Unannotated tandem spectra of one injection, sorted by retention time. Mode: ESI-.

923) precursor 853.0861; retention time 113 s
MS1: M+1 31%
major (50-100%):
216.1449; 853.0896
moderate (15-50%):
213.0156; 311.1694
minor (0-15%):
119.8396; 312.1844

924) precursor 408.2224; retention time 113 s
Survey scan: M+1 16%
major (50-100%):
408.2222
moderate (15-50%):
79.9564
minor (0-15%):
60.8909; 60.8942; 80.9641; 106.9801; 124.0067; 178.0176; 215.1032; 215.1296; 220.0645; 272.0934; 301.7047

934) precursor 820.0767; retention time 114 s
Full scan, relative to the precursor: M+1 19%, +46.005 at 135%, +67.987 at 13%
major (50-100%):
820.0775
moderate (15-50%):
60.9243
minor (0-15%):
60.9276; 176.0869; 247.1142; 403.2631; 473.1689; 702.3106; 773.9454

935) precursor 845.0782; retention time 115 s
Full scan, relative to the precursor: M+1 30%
major (50-100%):
215.2200
moderate (15-50%):
845.0725
minor (0-15%):
215.1982; 388.8189

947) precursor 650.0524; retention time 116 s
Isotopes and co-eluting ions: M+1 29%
major (50-100%):
650.0502
moderate (15-50%):
213.0150; 217.7553
minor (0-15%):
333.0054; 344.0815; 368.0260; 429.0689; 435.0244; 436.0271; 519.8342

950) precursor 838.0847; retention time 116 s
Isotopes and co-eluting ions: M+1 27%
major (50-100%):
60.9208; 194.2230; 702.5064; 838.0833
moderate (15-50%):
262.0700

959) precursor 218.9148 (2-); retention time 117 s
major (50-100%):
174.9892; 215.5165
moderate (15-50%):
60.8001; 170.9879; 175.0377; 178.9928; 190.9909; 198.9818; 198.9999
minor (0-15%):
88.0397; 132.9898; 158.8934; 175.0196; 199.0174

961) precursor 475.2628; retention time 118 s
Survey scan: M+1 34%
major (50-100%):
78.9581; 269.0955; 475.2639
moderate (15-50%):
205.1597; 215.9380
minor (0-15%):
89.0698; 137.8549; 213.0141; 215.9127; 269.0635; 285.1265; 414.9774

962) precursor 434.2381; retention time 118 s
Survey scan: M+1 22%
major (50-100%):
434.2374
moderate (15-50%):
79.9564; 124.0066
minor (0-15%):
80.9642; 106.9799; 165.0101; 215.9119; 215.9375; 227.0481; 228.0513; 258.0801; 327.0051; 347.0114; 414.0208

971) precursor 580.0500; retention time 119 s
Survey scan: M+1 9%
major (50-100%):
580.0502
minor (0-15%):
54.9828; 61.9872; 78.9580; 215.1970; 243.7980; 288.0177; 301.7068; 367.0354; 401.1107; 491.0454; 559.0380; 560.0419; 561.3441

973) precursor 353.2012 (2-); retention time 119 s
major (50-100%):
353.2013
moderate (15-50%):
96.9592
minor (0-15%):
60.5733; 60.5762; 79.9562; 122.9747; 218.9760; 219.0013; 266.9870; 292.9846; 309.2820; 311.2581; 332.9969; 335.2583

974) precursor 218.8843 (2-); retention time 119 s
major (50-100%):
174.9902; 175.0371; 178.9928; 198.9815; 199.0003
moderate (15-50%):
96.8230; 135.0249; 139.9107; 154.9915; 170.9867; 179.0095; 190.9911
minor (0-15%):
66.4987; 83.7878

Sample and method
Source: Danio rerio
MS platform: Thermo Q Exactive HF-X Orbitrap
This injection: material: muscle; genotype: wild type; method: reversed phase C18, positive/negative switching, lipidomics; time: 4 weeks; chromatography: Reversed phase; ACQUITY UPLC BEH C18 (100 x 2.1mm,1.7um)
Data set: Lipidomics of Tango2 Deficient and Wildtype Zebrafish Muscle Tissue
